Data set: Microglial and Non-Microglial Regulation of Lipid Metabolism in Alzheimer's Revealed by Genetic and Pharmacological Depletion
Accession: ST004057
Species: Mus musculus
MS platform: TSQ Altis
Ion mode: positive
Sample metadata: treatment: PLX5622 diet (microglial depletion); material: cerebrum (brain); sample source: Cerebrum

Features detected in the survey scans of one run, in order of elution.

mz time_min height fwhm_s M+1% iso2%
992.3 5.18 1.5e5 28 - -
945.0 5.20 2.3e5 12 - -
912.1 5.20 2.2e5 10 - -
940.3 5.20 2.2e5 6 - -
985.7 5.20 2.1e5 22 - -
951.5 5.21 2.5e5 14 - -
885.4 5.21 2.4e5 7 - -
958.4 5.21 2.3e5 10 - -
671.6 5.21 2.3e5 6 - -
954.8 5.21 2.3e5 6 - -
916.1 5.21 2.1e5 4 - -
949.1 5.21 2.0e5 9 - -
983.4 5.21 2.0e5 33 - -
943.4 5.21 1.8e5 23 85 -
950.9 5.21 1.7e5 16 - -
859.3 5.22 2.4e5 18 - -
932.4 5.22 2.1e5 13 - -
610.2 5.22 1.9e5 18 - -
651.9 5.22 1.7e5 11 - -
922.9 5.22 1.6e5 8 - -
901.6 5.24 2.4e5 15 - -
660.4 5.24 2.4e5 21 - -
688.9 5.24 2.4e5 10 - -
863.9 5.24 2.1e5 7 - -
997.2 5.24 2.1e5 14 - -
648.7 5.24 2.1e5 10 - -
661.0 5.24 1.9e5 6 - -
630.9 5.24 1.7e5 7 - -
678.7 5.24 1.6e5 5 - -
869.8 5.25 2.3e5 6 - -
900.1 5.25 2.2e5 19 - -
927.8 5.25 2.2e5 23 - -
960.4 5.25 2.0e5 14 - -
637.7 5.25 1.9e5 9 - -
649.7 5.25 1.9e5 22 - -
907.4 5.25 1.8e5 22 - -
975.3 5.25 1.6e5 12 - -
656.0 5.25 1.3e5 14 - -
885.7 5.26 2.5e5 9 - -
626.4 5.26 2.3e5 14 - -
957.8 5.26 2.0e5 14 - -
990.7 5.26 1.8e5 23 - -
939.9 5.26 1.6e5 6 - -
718.6 5.28 2.5e5 21 - -
967.4 5.28 2.5e5 6 - -
613.5 5.28 2.4e5 31 - -
958.7 5.28 2.4e5 13 - -
727.3 5.28 2.4e5 12 - -
853.4 5.28 2.3e5 50 - -
623.1 5.28 2.1e5 12 - -
911.1 5.28 2.0e5 9 - -
940.7 5.28 2.0e5 10 - -
867.1 5.28 1.9e5 6 - -
909.2 5.28 1.8e5 11 - -
640.4 5.28 1.7e5 22 - -
989.0 5.28 1.4e5 15 - -
889.9 5.29 2.1e5 8 - -
603.1 5.29 2.1e5 9 - -
993.1 5.29 1.6e5 17 - -
712.3 5.30 2.4e5 6 - -
646.0 5.30 1.8e5 10 - -
621.7 5.30 1.8e5 12 - -
955.2 5.30 1.7e5 13 - -
876.2 5.30 1.7e5 6 81 -
985.2 5.30 1.7e5 8 - -
895.9 5.32 2.2e5 9 - -
953.0 5.32 2.2e5 13 - -
924.1 5.32 2.0e5 6 - -
968.7 5.32 1.8e5 12 - -
605.0 5.32 1.8e5 6 - -
642.1 5.32 1.7e5 17 - -
988.1 5.32 1.7e5 26 - -
719.9 5.33 2.0e5 9 - -
940.2 5.33 2.0e5 11 - -
635.7 5.33 1.8e5 7 - -
922.1 5.33 1.8e5 8 - -
892.9 5.33 1.6e5 7 - -
656.9 5.33 1.5e5 6 - -
930.3 5.33 1.5e5 27 - -
913.4 5.34 2.3e5 12 - -
936.5 5.34 2.3e5 33 - -
651.1 5.34 2.2e5 6 - -
903.6 5.34 1.9e5 21 - -
633.8 5.34 1.9e5 16 - -
634.8 5.34 1.9e5 12 - -
994.9 5.34 1.9e5 12 - -
957.4 5.34 1.6e5 7 - -
959.2 5.34 1.4e5 10 - -
643.9 5.34 1.2e5 10 - -
874.5 5.36 2.4e5 9 - -
868.8 5.36 2.2e5 6 - -
909.9 5.36 2.1e5 12 - -
919.1 5.36 1.6e5 13 - -
728.2 5.37 2.2e5 14 - -
991.0 5.37 2.0e5 7 - -
716.3 5.38 2.4e5 10 - -
661.3 5.38 2.1e5 12 - -
978.8 5.38 2.0e5 21 - -
713.7 5.38 2.0e5 10 - -
961.6 5.38 1.7e5 28 - -
606.3 5.38 1.7e5 14 - -
984.4 5.38 1.6e5 5 - -
662.1 5.38 1.6e5 10 - -
640.0 5.38 1.4e5 6 - -
607.8 5.38 1.4e5 27 - -
628.0 5.38 1.3e5 9 - -
858.8 5.40 2.5e5 6 - -
897.3 5.40 2.3e5 14 - -
642.6 5.40 1.9e5 20 - -
929.6 5.40 1.9e5 31 - -
979.4 5.40 1.7e5 28 - -
619.6 5.40 1.6e5 15 - -
964.4 5.40 1.6e5 10 - -
889.2 5.40 1.4e5 15 - -
704.7 5.41 2.5e5 8 - -
909.5 5.41 2.2e5 21 - -
932.6 5.41 2.2e5 14 - -
657.1 5.41 2.1e5 6 - -
633.0 5.41 2.1e5 12 - -
970.7 5.41 2.0e5 10 - -
615.9 5.41 2.0e5 14 - -
677.6 5.41 1.7e5 8 - -
997.5 5.41 1.6e5 12 - -
884.7 5.42 2.4e5 44 - -
887.0 5.42 2.2e5 26 - -
880.2 5.42 2.0e5 6 - -
706.0 5.42 1.3e5 13 - -
703.9 5.44 2.0e5 9 - -
944.7 5.44 1.9e5 11 - -
620.6 5.44 1.9e5 6 - -
902.0 5.44 1.8e5 16 - -
984.7 5.44 1.8e5 24 - -
857.7 5.44 1.8e5 6 - -
935.0 5.44 1.4e5 26 - -
671.6 5.45 2.0e5 14 - -
707.0 5.45 1.9e5 8 - -
925.2 5.45 1.8e5 14 - -
666.9 5.45 1.8e5 3 - -
664.2 5.45 1.6e5 30 - -
644.8 5.45 1.4e5 5 - -
728.6 5.46 2.2e5 14 - -
887.7 5.46 2.2e5 36 - -
664.6 5.46 2.1e5 25 - -
868.8 5.46 2.1e5 8 - -
906.6 5.46 2.0e5 3 - -
973.8 5.46 1.9e5 32 - -
688.3 5.46 1.9e5 7 - -
613.2 5.46 1.9e5 19 - -
872.1 5.46 1.7e5 13 - -
656.9 5.46 1.7e5 14 - -
636.6 5.46 1.6e5 11 - -
917.3 5.46 1.6e5 26 - -
972.9 5.46 1.4e5 10 - -
898.9 5.46 1.4e5 6 - -
606.8 5.46 1.3e5 5 - -
655.2 5.46 1.2e5 6 - -
619.1 5.48 2.5e5 46 - -
641.3 5.48 2.3e5 64 - -
622.9 5.48 2.2e5 10 - -
714.3 5.48 2.1e5 17 - -
623.6 5.48 2.0e5 22 - -
629.9 5.48 1.8e5 9 - -
956.0 5.48 1.7e5 7 - -
896.9 5.48 1.6e5 14 - -
953.5 5.48 1.6e5 40 - -
994.0 5.48 1.5e5 5 - -
702.9 5.49 2.2e5 14 - -
930.8 5.49 2.0e5 27 - -
949.9 5.49 1.9e5 18 - -
690.1 5.50 2.5e5 32 - -
866.8 5.50 2.0e5 10 - -
924.4 5.50 2.0e5 25 - -
621.6 5.50 1.9e5 7 - -
883.3 5.50 1.9e5 10 79 -
906.2 5.50 1.8e5 17 - -
981.5 5.50 1.7e5 13 - -
934.0 5.50 1.4e5 13 - -
879.7 5.52 2.2e5 12 - -
878.3 5.52 2.2e5 6 - -
717.1 5.52 2.0e5 9 - -
686.8 5.52 1.7e5 8 - -
966.4 5.52 1.5e5 15 - -
937.2 5.52 1.5e5 4 - -
958.5 5.53 2.3e5 10 - -
892.5 5.53 2.1e5 10 - -
927.0 5.53 2.1e5 12 - -
972.1 5.53 2.0e5 14 - -
960.6 5.53 1.8e5 33 - -
635.3 5.53 1.7e5 49 - -
934.5 5.53 1.7e5 5 - -
618.5 5.53 1.7e5 35 - -
660.1 5.53 1.5e5 15 - -
604.9 5.53 1.5e5 10 - -
744.7 5.54 2.3e5 14 - -
907.8 5.54 2.1e5 10 - -
719.8 5.54 2.0e5 7 - -
638.4 5.54 2.0e5 27 - -
617.6 5.54 1.9e5 14 - -
942.4 5.54 1.8e5 34 - -
901.1 5.54 1.7e5 10 - -
